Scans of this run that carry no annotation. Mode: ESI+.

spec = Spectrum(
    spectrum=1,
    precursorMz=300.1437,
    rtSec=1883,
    mz_array=[99.104,109.040,114.117,125.901,140.890,153.127,154.029,171.959,208.165,238.214,239.867,241.066,245.193,254.105,272.309,282.156,283.059],
    intensity_array=[6,7,28,11,17,8,23,5,5,7,18,6,38,19,9,58,100]
)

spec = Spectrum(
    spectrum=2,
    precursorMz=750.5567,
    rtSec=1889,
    mz_array=[488.298,508.243,520.299,578.317,614.145,615.096,620.329,663.386,665.164,668.278,690.515,691.588,692.368,693.224,715.331,716.335,718.373,731.863,732.488,733.579,741.009,741.753],
    intensity_array=[18,17,19,19,32,37,41,52,91,17,86,24,38,19,31,18,20,38,100,49,19,18]
)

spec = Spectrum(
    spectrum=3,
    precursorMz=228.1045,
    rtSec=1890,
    mz_array=[110.058,130.032,140.157,142.097,150.038,154.034,167.162,168.043,169.087,170.063,175.155,182.068,184.092,186.207,187.003,192.220,193.084,196.080,200.171,205.045,210.041,211.133],
    intensity_array=[10,6,8,6,6,9,7,45,29,28,18,21,6,14,12,29,60,6,8,5,86,100]
)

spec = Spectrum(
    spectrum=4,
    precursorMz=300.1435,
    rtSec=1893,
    mz_array=[100.131,113.075,121.082,127.909,139.002,152.070,168.158,189.139,214.097,237.078,243.189,252.218,254.218,257.984,268.132,271.172,282.326,283.238],
    intensity_array=[4,8,21,10,8,4,14,3,5,4,7,6,11,21,4,5,100,66]
)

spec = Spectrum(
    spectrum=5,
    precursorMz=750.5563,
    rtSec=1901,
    mz_array=[520.216,550.436,614.064,615.048,630.391,662.708,663.648,665.089,665.979,673.638,687.398,689.981,690.654,691.447,692.340,708.713,714.365,715.439,731.730,732.619,733.640,741.885],
    intensity_array=[16,15,35,36,18,27,51,82,14,15,19,35,60,30,67,21,20,50,45,100,27,15]
)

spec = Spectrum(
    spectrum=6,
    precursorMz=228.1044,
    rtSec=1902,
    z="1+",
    mz_array=[100.104,110.984,113.140,122.088,128.141,133.999,142.185,153.159,164.150,168.042,169.015,170.145,175.191,182.112,182.957,186.128,187.078,193.194,200.012,210.212,211.189,212.014],
    intensity_array=[7,12,12,6,7,12,13,8,12,65,33,44,30,26,8,19,41,37,11,84,100,9]
)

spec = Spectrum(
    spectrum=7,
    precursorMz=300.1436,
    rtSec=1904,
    mz_array=[82.890,114.001,123.091,134.055,149.059,155.996,159.029,186.092,219.872,226.105,236.019,238.994,240.208,245.275,258.035,259.958,262.129,264.120,282.341,283.126],
    intensity_array=[19,50,63,21,13,16,34,11,18,31,27,20,19,89,13,55,11,8,100,100]
)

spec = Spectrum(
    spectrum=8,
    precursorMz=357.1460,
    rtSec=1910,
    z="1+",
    mz_array=[123.011,137.024,169.060,181.075,183.056,197.075,209.046,221.073,223.108,225.137,227.048,251.232,265.176,269.182,271.117,283.145,297.207,299.082,311.221,315.251,339.151,340.207],
    intensity_array=[16,16,11,14,11,25,100,13,10,21,10,11,38,16,16,74,45,16,23,11,80,12]
)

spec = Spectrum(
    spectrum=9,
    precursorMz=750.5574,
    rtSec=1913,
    mz_array=[506.382,520.477,614.251,615.338,662.294,665.234,668.455,669.539,676.205,687.336,689.818,690.479,691.552,692.373,706.673,714.583,715.605,723.355,731.777,732.645,733.585,741.877],
    intensity_array=[23,15,42,15,13,71,15,26,24,20,18,100,17,37,16,23,32,14,34,89,39,17]
)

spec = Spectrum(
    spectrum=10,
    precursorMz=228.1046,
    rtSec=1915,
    mz_array=[57.077,111.998,122.090,125.870,128.057,140.147,146.052,152.061,155.203,167.999,169.033,170.100,175.189,180.225,185.969,186.839,192.164,193.179,200.168,210.090,211.185,211.953],
    intensity_array=[5,12,6,5,7,12,5,8,7,56,24,29,22,6,11,17,41,32,9,100,77,7]
)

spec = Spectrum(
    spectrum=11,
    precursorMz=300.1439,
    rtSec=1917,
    mz_array=[98.022,115.031,120.942,128.045,156.113,158.869,184.085,227.094,230.203,240.156,240.788,242.181,244.941,256.074,267.964,282.213,283.206],
    intensity_array=[2,2,3,6,5,3,2,4,5,3,10,10,6,7,11,14,100]
)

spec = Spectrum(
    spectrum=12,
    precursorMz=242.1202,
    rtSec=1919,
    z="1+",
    mz_array=[98.101,121.072,122.071,122.998,125.064,137.014,142.131,156.158,168.083,169.038,180.153,182.020,183.042,184.084,196.186,198.173,200.126,210.088,214.215,223.164,224.036,225.125],
    intensity_array=[9,5,5,4,4,8,4,8,6,35,4,100,16,22,13,5,16,6,6,7,73,34]
)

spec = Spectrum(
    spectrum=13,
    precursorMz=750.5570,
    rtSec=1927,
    mz_array=[334.718,518.453,562.378,613.964,615.014,629.423,636.308,662.567,663.470,665.110,676.639,687.621,689.833,690.650,691.528,692.342,714.099,715.450,716.329,731.902,732.584,733.467],
    intensity_array=[19,16,26,45,57,19,24,17,40,97,18,18,35,88,35,50,18,49,33,33,100,37]
)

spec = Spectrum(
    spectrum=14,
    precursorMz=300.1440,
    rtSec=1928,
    mz_array=[109.936,111.119,114.113,165.167,171.011,189.984,195.042,199.871,204.214,219.024,223.264,226.217,227.238,239.298,240.114,241.285,241.912,245.245,260.134,265.183,282.159,283.144],
    intensity_array=[4,6,19,18,5,3,7,12,10,27,7,27,25,10,14,21,8,38,5,8,28,100]
)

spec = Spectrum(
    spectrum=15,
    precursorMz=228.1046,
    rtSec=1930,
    mz_array=[90.882,100.112,110.985,114.109,123.073,125.991,133.979,136.050,155.059,156.127,165.911,168.101,169.106,170.019,175.123,181.114,186.083,186.961,193.243,205.180,210.223,211.139],
    intensity_array=[9,6,6,6,6,18,9,6,8,12,6,44,20,37,17,8,26,39,57,5,81,100]
)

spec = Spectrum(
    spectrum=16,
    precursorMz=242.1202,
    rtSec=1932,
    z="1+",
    mz_array=[98.000,138.060,139.057,141.039,156.154,158.877,165.149,166.816,168.062,169.149,171.223,180.113,182.070,183.201,184.027,185.952,196.195,197.113,199.994,200.791,224.080,225.259],
    intensity_array=[13,4,3,3,3,7,7,4,4,39,4,3,100,22,15,6,8,8,15,4,62,25]
)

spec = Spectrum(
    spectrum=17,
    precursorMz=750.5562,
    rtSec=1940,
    mz_array=[358.273,471.936,505.218,614.202,615.111,620.360,645.546,664.404,665.234,676.075,687.621,689.945,690.597,691.421,692.312,692.979,704.585,714.402,715.590,731.866,732.509,733.417],
    intensity_array=[18,18,21,54,45,24,17,22,99,21,32,51,88,27,71,18,16,41,49,74,100,25]
)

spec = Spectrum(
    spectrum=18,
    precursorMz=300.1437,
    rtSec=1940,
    mz_array=[94.094,114.896,121.939,159.026,162.109,168.087,194.159,199.788,212.015,225.094,239.906,241.025,241.955,250.238,257.280,264.707,268.144,272.048,283.137],
    intensity_array=[12,15,12,33,21,11,7,5,17,11,45,100,26,23,46,7,28,17,72]
)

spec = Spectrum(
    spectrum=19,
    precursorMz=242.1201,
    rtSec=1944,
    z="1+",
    mz_array=[98.073,114.110,123.105,124.055,126.094,142.009,151.096,154.056,155.114,168.169,169.144,181.918,182.985,185.199,197.234,198.068,199.096,200.043,206.881,214.222,224.119,225.209],
    intensity_array=[7,2,3,3,3,8,3,6,5,6,22,100,21,4,10,2,3,22,10,4,51,39]
)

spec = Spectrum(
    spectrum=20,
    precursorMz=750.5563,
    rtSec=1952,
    mz_array=[503.466,592.911,604.429,614.147,615.133,618.514,620.380,629.129,636.493,663.538,665.334,668.169,689.882,690.615,691.408,692.288,693.205,714.158,715.642,731.842,732.529,733.582],
    intensity_array=[16,21,16,66,17,17,29,23,35,24,71,22,18,63,40,39,24,18,30,43,100,29]
)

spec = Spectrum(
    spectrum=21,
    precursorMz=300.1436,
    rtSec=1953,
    mz_array=[114.099,123.129,143.999,152.035,171.196,197.091,198.117,218.262,222.202,226.120,227.246,234.007,237.146,240.007,241.171,242.016,245.179,260.092,265.279,273.935,282.276,283.216],
    intensity_array=[68,28,8,17,23,11,41,40,26,15,27,29,17,45,9,19,14,12,10,23,100,69]
)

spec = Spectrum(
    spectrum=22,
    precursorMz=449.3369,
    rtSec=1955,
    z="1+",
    mz_array=[209.048,261.130,263.028,291.176,293.087,307.104,313.036,333.173,347.183,349.177,361.240,365.041,375.194,387.281,389.255,390.247,391.250,403.216,408.232,431.201,432.300,440.443],
    intensity_array=[6,6,7,6,7,6,7,6,8,6,19,6,9,8,49,6,19,9,7,100,18,14]
)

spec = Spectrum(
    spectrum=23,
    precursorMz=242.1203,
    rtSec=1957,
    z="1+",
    mz_array=[81.057,95.066,98.106,105.009,113.949,128.072,139.014,141.961,155.141,169.026,180.034,181.947,182.947,184.043,196.197,197.125,200.139,206.116,207.183,214.123,224.208,225.076],
    intensity_array=[8,8,9,5,5,4,7,6,4,14,4,100,27,14,12,9,16,8,6,5,55,35]
)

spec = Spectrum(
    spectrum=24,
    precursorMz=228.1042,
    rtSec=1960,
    mz_array=[98.061,111.078,112.121,128.043,132.101,137.030,142.169,151.181,153.991,168.108,169.141,170.095,172.061,175.152,182.125,186.166,187.016,192.162,193.220,200.224,210.064,211.136],
    intensity_array=[5,14,5,8,5,7,8,6,7,37,19,67,9,24,26,27,25,61,39,14,100,92]
)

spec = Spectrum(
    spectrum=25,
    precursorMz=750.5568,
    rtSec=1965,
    mz_array=[430.910,575.255,606.423,614.202,615.104,617.444,620.136,630.126,663.558,664.407,665.276,676.532,690.449,691.309,692.417,695.244,714.735,715.621,720.443,731.643,732.547,733.557],
    intensity_array=[13,13,15,55,27,13,12,13,20,25,46,14,48,27,44,15,20,30,22,27,100,48]
)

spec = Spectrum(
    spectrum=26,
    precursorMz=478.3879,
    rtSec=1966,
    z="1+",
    mz_array=[237.025,343.095,347.203,349.242,365.230,391.272,392.896,393.965,396.866,404.289,405.196,415.151,417.326,418.165,419.127,420.179,421.144,435.140,442.492,443.324,460.285,461.247],
    intensity_array=[9,100,13,8,10,16,12,8,9,19,15,14,9,34,34,19,14,8,8,14,79,72]
)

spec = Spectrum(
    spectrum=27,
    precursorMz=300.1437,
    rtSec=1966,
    mz_array=[139.060,151.111,167.925,182.135,212.103,222.099,227.230,240.224,240.972,245.184,282.191,283.169],
    intensity_array=[15,12,14,18,17,33,54,8,20,22,100,32]
)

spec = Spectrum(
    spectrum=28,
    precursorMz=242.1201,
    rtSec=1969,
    mz_array=[81.008,98.053,111.054,137.996,142.104,163.091,168.992,170.082,181.931,183.016,183.976,185.147,195.123,196.076,197.993,199.159,200.031,200.950,205.138,206.071,224.050,225.076],
    intensity_array=[6,18,5,6,7,5,49,7,100,20,14,5,6,6,11,6,18,6,5,15,62,32]
)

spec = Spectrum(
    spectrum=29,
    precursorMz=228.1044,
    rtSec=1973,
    mz_array=[55.086,94.964,112.143,113.061,124.966,127.881,137.944,140.153,152.083,153.178,165.148,168.019,169.128,170.157,175.136,182.161,187.215,192.202,193.181,200.087,210.084,211.160],
    intensity_array=[5,6,6,5,8,8,8,7,8,5,7,17,41,52,47,36,19,15,30,6,100,66]
)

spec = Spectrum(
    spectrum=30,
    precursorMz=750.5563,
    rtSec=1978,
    mz_array=[349.196,452.438,494.179,562.537,614.144,614.994,620.399,631.744,649.022,663.327,665.409,676.527,687.547,689.759,690.660,691.413,692.402,704.498,715.638,731.943,732.749,733.731],
    intensity_array=[21,24,26,25,62,41,25,25,23,44,87,41,26,43,63,36,78,24,22,61,100,23]
)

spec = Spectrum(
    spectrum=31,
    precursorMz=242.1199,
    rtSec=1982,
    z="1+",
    mz_array=[98.110,100.106,105.032,106.025,138.141,141.973,153.119,164.934,168.050,169.064,172.214,181.985,183.053,184.129,196.001,200.070,206.231,207.165,214.006,224.214,225.182,228.146],
    intensity_array=[9,4,4,4,4,5,4,10,4,17,4,100,18,13,17,14,6,4,6,46,15,4]
)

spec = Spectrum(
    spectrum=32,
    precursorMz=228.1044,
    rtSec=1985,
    mz_array=[90.982,96.069,111.126,130.118,133.973,153.871,163.048,168.041,169.053,170.152,171.067,175.151,182.192,183.057,186.011,187.027,192.121,193.189,199.948,210.121,211.125,212.206],
    intensity_array=[5,7,7,3,5,17,4,50,37,59,6,16,10,4,15,5,42,50,9,67,100,8]
)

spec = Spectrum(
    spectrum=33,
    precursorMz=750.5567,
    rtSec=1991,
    mz_array=[503.295,563.256,614.106,615.107,617.812,620.498,634.668,636.463,639.929,660.369,663.488,665.208,666.098,690.479,691.278,692.418,693.320,704.465,714.535,732.602,733.559,750.546],
    intensity_array=[9,7,9,10,6,8,6,6,9,6,15,20,7,15,10,25,9,8,12,31,17,100]
)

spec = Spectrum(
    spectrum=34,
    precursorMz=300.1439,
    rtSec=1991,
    mz_array=[109.077,151.005,158.892,192.088,209.190,212.187,226.152,230.184,240.003,241.269,245.169,282.112,283.218],
    intensity_array=[47,20,15,4,3,7,19,12,20,9,41,71,100]
)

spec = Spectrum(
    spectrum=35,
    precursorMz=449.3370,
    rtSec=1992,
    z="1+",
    mz_array=[95.857,104.992,109.101,123.041,123.117,137.132,158.963,215.035,229.963,237.110,277.141,278.200,301.679,337.236,347.291,361.263,361.307,389.223,396.168,414.362,431.316],
    intensity_array=[29,45,90,79,55,54,40,34,36,47,56,42,37,94,62,38,73,84,32,36,100]
)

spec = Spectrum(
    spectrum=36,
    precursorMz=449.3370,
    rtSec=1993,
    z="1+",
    mz_array=[122.976,291.276,309.260,313.111,335.135,336.004,337.315,347.084,349.258,361.288,375.299,387.345,389.161,389.951,391.236,403.186,405.225,408.272,413.309,431.280,432.365,440.269],
    intensity_array=[10,5,5,6,7,5,7,7,5,28,12,9,51,6,20,10,6,6,11,100,16,9]
)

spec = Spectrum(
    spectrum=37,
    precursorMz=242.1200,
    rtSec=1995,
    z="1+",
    mz_array=[81.016,98.089,122.998,130.108,153.092,154.058,155.979,164.211,168.056,169.064,177.098,181.982,182.990,184.145,185.027,196.185,198.065,207.192,213.186,214.128,224.234,225.216],
    intensity_array=[5,11,5,3,4,5,3,4,6,12,4,100,15,7,6,10,7,12,4,5,70,21]
)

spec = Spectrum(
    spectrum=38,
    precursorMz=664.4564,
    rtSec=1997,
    mz_array=[140.967,377.252,395.264,439.202,440.206,495.265,496.268,551.328,552.331,607.389,608.394,629.533,647.545,664.461],
    intensity_array=[1,2,5,3,5,25,66,22,100,5,53,6,12,9]
)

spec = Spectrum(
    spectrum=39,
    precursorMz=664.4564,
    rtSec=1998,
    mz_array=[551.206,552.237,607.411,608.298,629.436,646.485,647.411],
    intensity_array=[5,17,17,100,8,8,8]
)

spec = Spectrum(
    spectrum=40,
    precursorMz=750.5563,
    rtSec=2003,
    mz_array=[469.384,614.402,615.351,618.462,632.452,658.503,662.440,663.519,665.200,674.500,689.648,690.347,691.386,692.394,705.801,708.310,714.478,715.595,723.719,731.786,732.728,733.538],
    intensity_array=[19,46,16,27,19,17,22,31,79,17,21,52,39,41,19,25,29,37,31,23,100,69]
)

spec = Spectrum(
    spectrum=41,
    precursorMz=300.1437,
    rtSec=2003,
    mz_array=[62.988,82.941,101.031,131.143,141.926,158.978,170.078,205.240,215.152,240.007,241.209,244.169,245.194,252.179,256.152,257.126,268.130,282.249,283.247],
    intensity_array=[3,5,14,20,23,6,15,6,4,36,10,4,18,5,5,35,15,53,100]
)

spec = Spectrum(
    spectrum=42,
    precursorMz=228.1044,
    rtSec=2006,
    mz_array=[95.013,98.115,100.031,111.077,112.059,114.124,115.020,125.897,138.102,168.099,168.956,169.939,172.207,175.012,181.130,182.109,186.186,186.938,192.194,193.192,210.117,211.059],
    intensity_array=[7,4,8,7,5,11,3,8,4,32,16,51,10,9,3,29,6,24,23,28,76,100]
)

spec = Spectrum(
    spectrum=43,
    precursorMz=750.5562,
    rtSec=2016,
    mz_array=[343.181,371.150,462.307,531.417,559.704,613.607,614.278,615.104,620.347,629.375,636.166,663.242,665.182,689.782,690.468,691.190,692.373,697.544,713.146,731.693,732.601,733.503],
    intensity_array=[16,24,17,15,15,23,43,26,36,19,20,54,91,26,48,43,65,16,22,19,100,46]
)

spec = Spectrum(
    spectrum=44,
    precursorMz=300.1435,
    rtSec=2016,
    mz_array=[94.090,116.006,131.158,150.137,182.026,196.055,198.234,200.066,215.915,222.222,226.118,239.898,241.199,242.027,244.040,245.171,258.076,259.006,264.270,272.163,283.025,295.127],
    intensity_array=[42,13,10,26,51,13,7,74,23,11,49,28,74,38,8,78,9,17,28,100,47,25]
)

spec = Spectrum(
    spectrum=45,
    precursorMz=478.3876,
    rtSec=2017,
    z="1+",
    mz_array=[341.932,343.129,347.201,349.194,357.100,365.166,377.165,390.299,392.872,404.236,405.146,415.165,417.330,418.216,419.255,420.168,421.205,443.193,459.365,460.317,461.231,478.384],
    intensity_array=[15,100,9,17,9,11,9,9,14,9,19,10,9,33,24,19,14,11,10,83,43,31]
)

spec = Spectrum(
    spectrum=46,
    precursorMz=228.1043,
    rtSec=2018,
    mz_array=[95.044,99.098,112.115,113.888,122.037,134.053,152.153,153.059,154.884,168.007,169.028,170.026,172.154,175.050,182.215,184.975,186.141,186.928,192.093,193.111,210.182,211.157],
    intensity_array=[4,7,5,7,4,6,6,8,4,50,27,49,5,10,8,10,7,8,45,52,100,85]
)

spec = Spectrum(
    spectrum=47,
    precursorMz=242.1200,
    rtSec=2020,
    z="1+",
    mz_array=[74.098,81.046,98.103,104.999,114.082,136.947,140.025,165.173,168.040,169.098,182.010,183.081,184.203,196.007,198.129,198.915,200.134,206.177,214.163,223.275,224.148,225.190],
    intensity_array=[4,5,6,7,5,6,5,4,7,19,100,12,15,7,6,6,29,12,10,7,58,24]
)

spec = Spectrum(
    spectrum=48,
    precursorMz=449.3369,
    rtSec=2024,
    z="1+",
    mz_array=[178.984,190.794,195.129,263.086,277.115,312.990,319.148,329.132,333.128,337.297,347.263,361.227,365.050,375.277,389.221,390.330,391.263,403.494,405.355,413.300,431.304,432.182],
    intensity_array=[5,5,5,6,5,7,6,5,6,5,8,16,5,8,40,5,15,5,5,13,100,15]
)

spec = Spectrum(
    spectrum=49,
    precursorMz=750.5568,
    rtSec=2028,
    mz_array=[472.148,478.950,529.997,562.351,590.331,614.108,620.482,634.775,662.356,663.364,665.223,676.292,690.360,691.364,692.375,693.363,704.505,714.706,723.231,731.810,732.555,733.660],
    intensity_array=[22,20,27,24,25,64,19,21,20,46,50,36,51,24,100,22,19,34,25,68,57,51]
)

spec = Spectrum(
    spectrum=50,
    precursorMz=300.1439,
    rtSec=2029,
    mz_array=[81.034,136.952,147.173,151.016,152.177,180.121,181.183,182.104,183.105,187.117,199.068,226.188,228.147,237.144,239.939,240.936,254.285,256.198,257.880,282.261,283.193],
    intensity_array=[20,9,10,5,23,6,14,7,4,5,4,10,8,6,20,33,13,9,71,46,100]
)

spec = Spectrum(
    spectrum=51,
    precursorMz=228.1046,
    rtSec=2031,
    mz_array=[88.009,99.108,124.142,126.100,140.184,155.064,155.971,166.002,168.059,169.094,170.093,175.154,182.074,183.156,186.018,187.016,192.125,193.112,200.168,210.065,211.091,225.267],
    intensity_array=[7,5,6,9,6,11,5,7,32,22,28,11,18,6,11,13,23,31,13,100,83,5]
)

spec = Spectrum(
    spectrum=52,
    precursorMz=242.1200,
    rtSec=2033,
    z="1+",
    mz_array=[81.025,122.995,148.022,155.092,164.019,166.121,168.139,169.018,169.912,182.067,183.004,184.045,185.013,197.126,200.057,205.195,207.095,211.840,214.084,223.057,224.156,225.186],
    intensity_array=[4,6,5,6,6,4,7,15,5,100,11,11,4,5,28,9,6,4,6,6,55,43]
)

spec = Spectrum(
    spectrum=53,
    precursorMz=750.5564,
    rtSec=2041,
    mz_array=[572.773,614.211,615.078,620.383,632.602,637.108,662.151,663.369,665.031,676.429,688.767,689.633,690.352,691.328,692.399,693.297,704.479,714.411,715.429,731.703,732.592,733.425],
    intensity_array=[17,52,31,22,25,26,33,44,62,36,18,46,65,41,43,43,27,33,20,30,100,73]
)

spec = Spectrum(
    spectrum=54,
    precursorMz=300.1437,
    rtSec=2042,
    mz_array=[112.941,139.130,148.931,161.026,167.201,171.220,177.082,212.049,227.208,228.152,240.109,241.281,242.963,254.228,258.839,264.199,273.049,282.923],
    intensity_array=[13,60,9,32,12,21,16,14,48,22,72,6,7,6,33,53,11,100]
)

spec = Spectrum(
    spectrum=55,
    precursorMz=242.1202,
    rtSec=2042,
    mz_array=[81.107,98.133,104.868,114.090,128.059,164.003,168.134,169.096,170.186,171.074,171.999,182.018,183.021,184.062,194.988,196.075,199.097,200.062,206.058,214.091,224.152,225.063],
    intensity_array=[8,9,6,7,10,8,7,28,8,9,6,100,17,19,8,7,17,27,18,7,97,47]
)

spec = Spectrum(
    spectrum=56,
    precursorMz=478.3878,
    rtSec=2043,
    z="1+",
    mz_array=[123.045,297.154,342.241,343.149,348.348,349.230,357.161,365.088,390.267,391.225,393.153,404.442,405.366,418.068,419.215,420.270,421.279,436.336,442.211,443.321,460.327,461.301],
    intensity_array=[8,11,12,100,8,12,11,11,8,22,15,12,18,49,44,12,10,8,10,14,95,69]
)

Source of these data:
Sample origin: Homo sapiens
Mass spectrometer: LTQ Velos ETD
Preparation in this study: Modified Folch (MPLEx) extraction of 200 µL CSF; lipids reconstituted in methanol, CSH C18 UPLC, Velos-ETD Orbitrap, positive mode, HCD and CID fragmentation.
Material: cerebrospinal fluid
Clinical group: undiagnosed disease patient or family member
Method: lipidomics LC-MS/MS positive mode
Data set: Undiagnosed Disease Network Study Results, CSF lipidomics and metabolomics
